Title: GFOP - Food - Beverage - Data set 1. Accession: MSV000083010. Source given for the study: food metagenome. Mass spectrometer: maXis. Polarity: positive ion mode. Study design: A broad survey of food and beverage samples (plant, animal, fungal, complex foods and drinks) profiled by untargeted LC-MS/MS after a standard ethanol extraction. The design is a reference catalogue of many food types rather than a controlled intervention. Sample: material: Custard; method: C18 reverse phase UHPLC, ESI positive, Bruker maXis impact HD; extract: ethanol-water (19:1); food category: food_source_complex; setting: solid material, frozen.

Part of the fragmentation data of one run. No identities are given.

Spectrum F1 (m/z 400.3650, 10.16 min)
m/z | norm. int.
--- | ---
103.0560 | 0.065
105.0358 | 0.026
115.0565 | 0.025
117.0716 | 0.015
130.0673 | 0.353
131.0709 | 0.040
148.0781 | 0.524
149.0814 | 0.053
382.3538 | 0.014
400.3648 | 1.000

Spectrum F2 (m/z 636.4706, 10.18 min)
m/z | norm. int.
--- | ---
95.0872 | 0.040
155.1450 | 0.037
183.1780 | 0.076
226.2217 | 0.045
239.2414 | 0.045
495.4508 | 1.000
496.4541 | 0.359
497.4562 | 0.057
633.4445 | 0.048
636.4647 | 0.048

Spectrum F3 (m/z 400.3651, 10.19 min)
m/z | norm. int.
--- | ---
103.0560 | 0.091
105.0356 | 0.024
115.0565 | 0.040
130.0672 | 0.442
131.0546 | 0.023
131.0703 | 0.048
148.0779 | 0.645
149.0812 | 0.065
398.3484 | 0.053
400.3647 | 1.000

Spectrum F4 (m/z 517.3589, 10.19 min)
m/z | norm. int.
--- | ---
184.0715 | 0.044
215.1338 | 0.185
216.1323 | 0.045
237.1121 | 0.122
407.3273 | 0.199
408.3318 | 0.109
429.3041 | 0.213
517.3584 | 1.000

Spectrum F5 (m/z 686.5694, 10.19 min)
m/z | norm. int.
--- | ---
184.0763 | 0.047
238.2572 | 0.101
250.2577 | 1.000
251.2612 | 0.208
264.2736 | 0.111
268.2685 | 0.163
488.4927 | 0.068
506.5027 | 0.179
507.5052 | 0.071
668.5576 | 0.088

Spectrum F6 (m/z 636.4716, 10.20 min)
m/z | norm. int.
--- | ---
155.1440 | 0.045
183.1747 | 0.046
226.2205 | 0.044
465.3672 | 0.044
495.4491 | 1.000
496.4527 | 0.349
497.4574 | 0.055
633.4491 | 0.048
634.4423 | 0.037
636.4634 | 0.079

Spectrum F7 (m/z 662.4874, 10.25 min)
m/z | norm. int.
--- | ---
183.1779 | 0.102
184.0763 | 0.255
226.2217 | 0.045
265.2568 | 0.063
337.2401 | 0.045
521.4664 | 1.000
522.4694 | 0.414
523.4739 | 0.059
659.4585 | 0.042
662.4803 | 0.046

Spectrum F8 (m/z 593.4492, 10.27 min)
m/z | norm. int.
--- | ---
271.1961 | 0.048
295.2296 | 0.047
299.2277 | 0.099
421.3010 | 0.048
475.3490 | 0.035
505.3949 | 0.083
506.3991 | 0.031
590.4228 | 0.052
591.4322 | 0.254
593.4495 | 1.000

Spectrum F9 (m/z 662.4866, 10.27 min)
m/z | norm. int.
--- | ---
109.1021 | 0.041
183.1782 | 0.086
184.0766 | 0.206
226.2211 | 0.045
265.2571 | 0.062
521.4659 | 1.000
522.4709 | 0.355
523.4717 | 0.065
659.4672 | 0.042
662.4771 | 0.036

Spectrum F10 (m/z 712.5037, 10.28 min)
m/z | norm. int.
--- | ---
252.2732 | 0.216
264.2734 | 1.000
282.2848 | 0.114
285.2458 | 0.114
506.5017 | 0.107
518.5021 | 0.370
536.5132 | 0.224
571.4816 | 0.424
572.4851 | 0.174
698.5677 | 0.107

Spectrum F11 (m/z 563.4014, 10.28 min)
m/z | norm. int.
--- | ---
181.0869 | 0.083
307.1600 | 0.102
310.3158 | 0.044
383.3198 | 0.099
405.3005 | 0.052
453.3674 | 0.053
475.3458 | 0.134
476.3557 | 0.042
561.3842 | 0.108
563.4011 | 1.000

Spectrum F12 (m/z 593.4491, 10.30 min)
m/z | norm. int.
--- | ---
271.1946 | 0.071
293.2137 | 0.087
299.2277 | 0.073
321.2451 | 0.160
447.3158 | 0.065
475.3459 | 0.086
503.3789 | 0.092
505.3946 | 0.061
591.4332 | 1.000
593.4482 | 0.819

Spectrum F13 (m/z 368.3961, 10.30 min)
m/z | norm. int.
--- | ---
95.0873 | 0.012
172.1715 | 0.090
200.2034 | 0.045
201.2086 | 0.014
228.2339 | 0.021
256.2688 | 0.145
257.2713 | 0.025
284.2993 | 0.021
314.3109 | 0.017
368.3947 | 1.000

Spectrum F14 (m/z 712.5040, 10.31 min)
m/z | norm. int.
--- | ---
252.2729 | 0.224
264.2734 | 1.000
265.2774 | 0.115
282.2842 | 0.141
506.5014 | 0.131
518.5029 | 0.364
536.5137 | 0.203
571.4810 | 0.270
572.4843 | 0.107
698.5671 | 0.108

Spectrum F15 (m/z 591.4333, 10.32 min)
m/z | norm. int.
--- | ---
271.1945 | 0.102
293.2134 | 0.134
299.2275 | 0.074
321.2454 | 0.112
419.2849 | 0.068
447.3177 | 0.047
503.3802 | 0.141
504.3823 | 0.045
589.4189 | 0.104
591.4327 | 1.000

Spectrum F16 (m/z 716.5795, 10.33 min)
m/z | norm. int.
--- | ---
236.2411 | 0.087
252.2737 | 0.181
264.2732 | 1.000
265.2771 | 0.198
282.2839 | 0.114
506.5020 | 0.111
518.5044 | 0.302
519.5062 | 0.125
536.5106 | 0.179
572.4847 | 0.107

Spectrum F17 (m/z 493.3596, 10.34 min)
m/z | norm. int.
--- | ---
99.0829 | 0.143
127.1137 | 0.115
155.1469 | 0.111
299.2265 | 0.295
321.2094 | 0.107
327.2597 | 0.329
355.2917 | 0.425
356.2959 | 0.139
377.2756 | 0.134
493.3588 | 1.000

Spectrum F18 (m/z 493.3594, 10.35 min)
m/z | norm. int.
--- | ---
183.1783 | 0.038
271.1966 | 0.155
293.1806 | 0.074
299.2253 | 0.095
321.2129 | 0.035
327.2603 | 0.079
355.2906 | 0.288
356.2936 | 0.073
377.2747 | 0.121
493.3590 | 1.000

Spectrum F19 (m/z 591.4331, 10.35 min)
m/z | norm. int.
--- | ---
271.1956 | 0.090
293.2144 | 0.135
299.2280 | 0.057
321.2469 | 0.116
419.2836 | 0.068
447.3145 | 0.040
503.3804 | 0.138
504.3814 | 0.052
589.4166 | 0.083
591.4335 | 1.000

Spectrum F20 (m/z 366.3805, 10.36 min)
m/z | norm. int.
--- | ---
95.0872 | 0.113
97.1036 | 0.224
100.0772 | 0.178
135.1175 | 0.162
144.1407 | 1.000
185.0456 | 0.136
203.0569 | 0.864
242.2870 | 0.127
284.3040 | 0.107
366.3841 | 0.141

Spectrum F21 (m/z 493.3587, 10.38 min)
m/z | norm. int.
--- | ---
127.1144 | 0.080
155.1457 | 0.097
271.1952 | 0.216
299.2270 | 0.201
321.2090 | 0.089
327.2590 | 0.124
383.3227 | 0.290
384.3246 | 0.088
405.3045 | 0.091
493.3587 | 1.000

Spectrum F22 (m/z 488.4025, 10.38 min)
m/z | norm. int.
--- | ---
127.1134 | 0.386
155.1466 | 0.381
183.1789 | 0.191
271.1954 | 1.000
272.1962 | 0.145
299.2263 | 0.832
300.2279 | 0.145
327.2584 | 0.520
383.3228 | 0.809
384.3283 | 0.188

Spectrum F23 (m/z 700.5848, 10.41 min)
m/z | norm. int.
--- | ---
184.0764 | 0.879
185.0802 | 0.046
252.2737 | 0.115
264.2733 | 1.000
265.2759 | 0.187
282.2850 | 0.151
502.5072 | 0.071
520.5173 | 0.176
521.5206 | 0.074
682.5690 | 0.094

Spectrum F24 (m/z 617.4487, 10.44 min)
m/z | norm. int.
--- | ---
299.2266 | 0.245
319.2296 | 0.223
445.2999 | 0.090
455.9930 | 0.076
475.9996 | 0.078
477.9977 | 0.167
529.3940 | 0.107
540.0140 | 0.355
558.0254 | 0.129
617.4487 | 1.000

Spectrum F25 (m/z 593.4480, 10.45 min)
m/z | norm. int.
--- | ---
155.1464 | 0.062
293.2146 | 0.146
299.2251 | 0.348
300.2286 | 0.047
475.3477 | 0.066
491.4158 | 0.053
503.3802 | 0.099
504.3804 | 0.047
591.4325 | 1.000
593.4458 | 0.397

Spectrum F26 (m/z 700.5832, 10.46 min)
m/z | norm. int.
--- | ---
184.0764 | 0.129
252.2729 | 0.112
264.2730 | 1.000
265.2763 | 0.211
282.2841 | 0.148
502.5069 | 0.066
520.5176 | 0.185
521.5210 | 0.073
682.5725 | 0.097
683.5745 | 0.045

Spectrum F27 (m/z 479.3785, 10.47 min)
m/z | norm. int.
--- | ---
251.0506 | 0.325
252.0535 | 0.287
307.1139 | 0.218
308.1166 | 0.333
309.1243 | 0.059
313.2756 | 0.056
363.1785 | 0.171
364.1801 | 0.355
420.2379 | 0.054
479.3787 | 1.000

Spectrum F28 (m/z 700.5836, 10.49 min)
m/z | norm. int.
--- | ---
184.0763 | 0.072
252.2732 | 0.105
264.2733 | 1.000
265.2766 | 0.202
282.2842 | 0.144
502.5081 | 0.064
520.5180 | 0.164
521.5211 | 0.063
682.5728 | 0.084
683.5767 | 0.039

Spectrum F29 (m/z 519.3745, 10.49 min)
m/z | norm. int.
--- | ---
264.2726 | 0.408
265.2726 | 0.058
282.2828 | 0.058
297.2119 | 0.068
299.2231 | 0.039
381.3063 | 0.044
409.3379 | 0.153
410.3428 | 0.042
431.3239 | 0.070
519.3738 | 1.000

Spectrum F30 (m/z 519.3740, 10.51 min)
m/z | norm. int.
--- | ---
135.1176 | 0.032
215.1322 | 0.188
237.1150 | 0.113
264.2733 | 0.063
265.2580 | 0.032
409.3379 | 0.254
410.3421 | 0.065
431.3182 | 0.085
437.3692 | 0.039
519.3737 | 1.000

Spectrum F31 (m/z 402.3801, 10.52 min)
m/z | norm. int.
--- | ---
105.0718 | 0.022
119.0854 | 0.020
132.0831 | 0.136
133.0861 | 0.052
150.0934 | 0.817
151.0970 | 0.057
402.3799 | 1.000

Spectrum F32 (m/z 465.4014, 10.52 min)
m/z | norm. int.
--- | ---
83.0880 | 0.107
95.0864 | 0.148
109.1039 | 0.357
121.1012 | 0.106
123.1182 | 0.174
127.1102 | 0.294
135.1169 | 0.291
149.1372 | 0.121
265.2554 | 0.130
465.4013 | 1.000

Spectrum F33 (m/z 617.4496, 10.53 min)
m/z | norm. int.
--- | ---
299.2272 | 0.149
319.2307 | 0.171
393.9765 | 0.155
455.9946 | 0.121
476.0006 | 0.176
477.9965 | 0.353
529.3929 | 0.126
540.0148 | 0.810
558.0240 | 0.289
617.4483 | 1.000

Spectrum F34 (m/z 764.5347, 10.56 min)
m/z | norm. int.
--- | ---
203.1828 | 0.057
263.2416 | 0.049
330.2859 | 0.055
337.2796 | 0.250
338.2827 | 0.061
361.2811 | 0.034
621.4996 | 0.065
623.5135 | 1.000
624.5178 | 0.500
625.5208 | 0.106

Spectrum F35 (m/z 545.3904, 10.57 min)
m/z | norm. int.
--- | ---
243.1641 | 0.206
244.1667 | 0.047
263.2422 | 0.042
265.1448 | 0.072
407.3268 | 0.100
429.3035 | 0.074
435.3529 | 0.160
436.3624 | 0.078
457.3391 | 0.108
545.3890 | 1.000

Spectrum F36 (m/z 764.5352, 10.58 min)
m/z | norm. int.
--- | ---
203.1824 | 0.055
263.2411 | 0.046
330.2854 | 0.055
337.2798 | 0.251
338.2828 | 0.076
621.4995 | 0.065
623.5128 | 1.000
624.5161 | 0.459
625.5211 | 0.100
761.5645 | 0.041

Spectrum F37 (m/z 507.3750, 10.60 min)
m/z | norm. int.
--- | ---
127.1135 | 0.047
155.1466 | 0.049
285.2098 | 0.095
299.2262 | 0.086
307.1946 | 0.056
313.2393 | 0.066
397.3404 | 0.250
398.3441 | 0.061
419.3199 | 0.067
507.3748 | 1.000

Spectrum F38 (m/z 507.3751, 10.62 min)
m/z | norm. int.
--- | ---
243.1646 | 0.074
257.1816 | 0.101
279.1628 | 0.052
355.2903 | 0.064
397.3356 | 0.182
398.3424 | 0.047
411.3533 | 0.046
419.3222 | 0.053
492.5630 | 0.042
507.3737 | 1.000

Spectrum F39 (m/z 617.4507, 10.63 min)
m/z | norm. int.
--- | ---
327.2598 | 0.094
393.9779 | 0.072
415.9807 | 0.070
455.9952 | 0.081
476.0038 | 0.075
477.9978 | 0.205
529.3956 | 0.073
540.0146 | 0.453
558.0236 | 0.137
617.4503 | 1.000

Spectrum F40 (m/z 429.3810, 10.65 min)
m/z | norm. int.
--- | ---
135.0826 | 0.071
149.0968 | 0.158
163.1152 | 0.182
165.0939 | 1.000
166.0979 | 0.099
177.0949 | 0.204
191.1098 | 0.203
205.1245 | 0.152
219.1416 | 0.095
429.3820 | 0.207

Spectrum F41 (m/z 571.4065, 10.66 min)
m/z | norm. int.
--- | ---
127.1155 | 0.076
243.1655 | 0.077
271.1936 | 0.145
285.2498 | 0.094
299.2631 | 0.068
397.3349 | 0.071
461.3734 | 0.081
465.4062 | 0.077
483.3565 | 0.064
571.4061 | 1.000

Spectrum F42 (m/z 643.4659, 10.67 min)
m/z | norm. int.
--- | ---
317.2146 | 0.173
318.2172 | 0.046
327.2588 | 0.099
331.1952 | 0.032
355.2897 | 0.036
443.2834 | 0.058
555.4138 | 0.113
556.4136 | 0.048
557.4239 | 0.052
643.4657 | 1.000

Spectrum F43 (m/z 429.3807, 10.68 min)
m/z | norm. int.
--- | ---
149.0980 | 0.140
163.1142 | 0.131
165.0938 | 1.000
166.0966 | 0.108
167.0729 | 0.120
177.0938 | 0.181
191.1098 | 0.180
205.1256 | 0.173
219.1420 | 0.101
429.3808 | 0.178

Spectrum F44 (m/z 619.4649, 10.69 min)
m/z | norm. int.
--- | ---
293.2135 | 0.084
299.2268 | 0.188
327.2596 | 0.145
476.0013 | 0.095
477.9973 | 0.197
533.4253 | 0.093
540.0151 | 0.481
558.0256 | 0.172
617.4501 | 0.377
619.4655 | 1.000

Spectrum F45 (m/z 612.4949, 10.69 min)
m/z | norm. int.
--- | ---
138.1294 | 0.282
166.1618 | 0.565
286.2073 | 0.277
299.2271 | 0.976
313.2781 | 0.263
327.2588 | 1.000
381.3061 | 0.424
383.3228 | 0.298
481.3975 | 0.278
493.4352 | 0.380

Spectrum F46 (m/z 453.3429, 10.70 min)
m/z | norm. int.
--- | ---
187.0398 | 1.000
188.0436 | 0.110
205.0505 | 0.057
453.3429 | 0.162

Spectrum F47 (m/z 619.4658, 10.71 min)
m/z | norm. int.
--- | ---
299.2271 | 0.099
321.2461 | 0.149
327.2595 | 0.123
447.3163 | 0.080
477.9978 | 0.082
531.4114 | 0.098
540.0158 | 0.217
558.0261 | 0.071
617.4503 | 0.094
619.4650 | 1.000

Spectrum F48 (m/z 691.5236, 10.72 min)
m/z | norm. int.
--- | ---
184.0760 | 0.081
309.2098 | 0.050
337.2412 | 0.075
547.4822 | 0.235
548.4866 | 0.110
603.4709 | 0.070
604.4717 | 0.034
688.4926 | 0.034
689.5089 | 0.332
691.5236 | 1.000

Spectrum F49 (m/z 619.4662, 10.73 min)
m/z | norm. int.
--- | ---
293.2141 | 0.095
299.2275 | 0.119
321.2457 | 0.127
327.2590 | 0.063
477.9975 | 0.066
531.4117 | 0.105
540.0150 | 0.197
558.0261 | 0.064
617.4536 | 0.059
619.4659 | 1.000

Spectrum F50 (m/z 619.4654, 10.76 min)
m/z | norm. int.
--- | ---
293.2144 | 0.129
299.2278 | 0.127
321.2459 | 0.118
327.2593 | 0.081
477.9967 | 0.086
531.4117 | 0.128
540.0154 | 0.219
558.0256 | 0.074
617.4494 | 0.060
619.4655 | 1.000

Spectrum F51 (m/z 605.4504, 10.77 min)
m/z | norm. int.
--- | ---
195.1044 | 0.061
321.2465 | 0.040
327.2257 | 0.029
349.2055 | 0.056
383.3242 | 0.031
411.3551 | 0.038
433.3381 | 0.027
517.3990 | 0.029
603.4685 | 0.066
605.4513 | 1.000

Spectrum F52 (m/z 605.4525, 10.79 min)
m/z | norm. int.
--- | ---
195.1042 | 0.180
285.2471 | 0.196
293.2157 | 0.258
313.2784 | 0.328
321.2470 | 1.000
322.2500 | 0.174
349.2081 | 0.126
377.2714 | 0.379
411.3549 | 0.160
603.4666 | 0.241

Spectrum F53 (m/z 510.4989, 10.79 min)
m/z | norm. int.
--- | ---
224.2418 | 0.114
236.2414 | 1.000
237.2449 | 0.183
252.2732 | 0.036
254.2521 | 0.146
255.2564 | 0.040
264.2737 | 0.354
265.2770 | 0.084
282.2834 | 0.067
492.4867 | 0.035

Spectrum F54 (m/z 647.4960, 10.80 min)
m/z | norm. int.
--- | ---
293.2138 | 0.079
319.2315 | 0.097
321.2437 | 0.072
327.2608 | 0.064
529.3961 | 0.047
557.4261 | 0.059
559.4457 | 0.039
644.4677 | 0.056
645.4818 | 0.927
647.4948 | 1.000

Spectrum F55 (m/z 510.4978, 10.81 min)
m/z | norm. int.
--- | ---
224.2419 | 0.118
236.2416 | 1.000
237.2449 | 0.184
252.2725 | 0.031
254.2527 | 0.149
255.2538 | 0.025
264.2740 | 0.297
265.2774 | 0.055
282.2841 | 0.055
492.4860 | 0.029

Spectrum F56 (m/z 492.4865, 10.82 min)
m/z | norm. int.
--- | ---
224.2420 | 0.121
236.2422 | 1.000
237.2449 | 0.240
252.2739 | 0.046
254.2542 | 0.197
255.2537 | 0.038
264.2732 | 0.353
265.2765 | 0.046
282.2848 | 0.068
492.4880 | 0.033

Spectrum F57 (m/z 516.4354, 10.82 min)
m/z | norm. int.
--- | ---
127.1137 | 0.175
155.1453 | 0.358
183.1780 | 0.249
271.1951 | 0.661
299.2271 | 1.000
300.2301 | 0.171
327.2599 | 0.595
355.2919 | 0.401
411.3554 | 0.870
412.3578 | 0.203

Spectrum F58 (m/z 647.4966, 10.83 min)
m/z | norm. int.
--- | ---
95.0871 | 0.037
275.2073 | 0.044
319.2318 | 0.147
321.2436 | 0.082
327.2615 | 0.092
353.2740 | 0.044
445.3049 | 0.066
557.4330 | 0.055
645.4814 | 1.000
647.4969 | 0.799

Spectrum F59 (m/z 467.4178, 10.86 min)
m/z | norm. int.
--- | ---
81.0701 | 0.120
83.0880 | 0.111
85.1037 | 0.143
95.0856 | 0.261
109.1036 | 0.300
155.1434 | 0.277
239.2410 | 0.129
467.4195 | 1.000

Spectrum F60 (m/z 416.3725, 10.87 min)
m/z | norm. int.
--- | ---
122.0746 | 0.029
150.0702 | 0.187
151.0778 | 1.000
152.0835 | 0.156
164.0868 | 0.024
177.0952 | 0.052
191.1107 | 0.180
192.1126 | 0.027
205.1265 | 0.023
416.3717 | 0.240
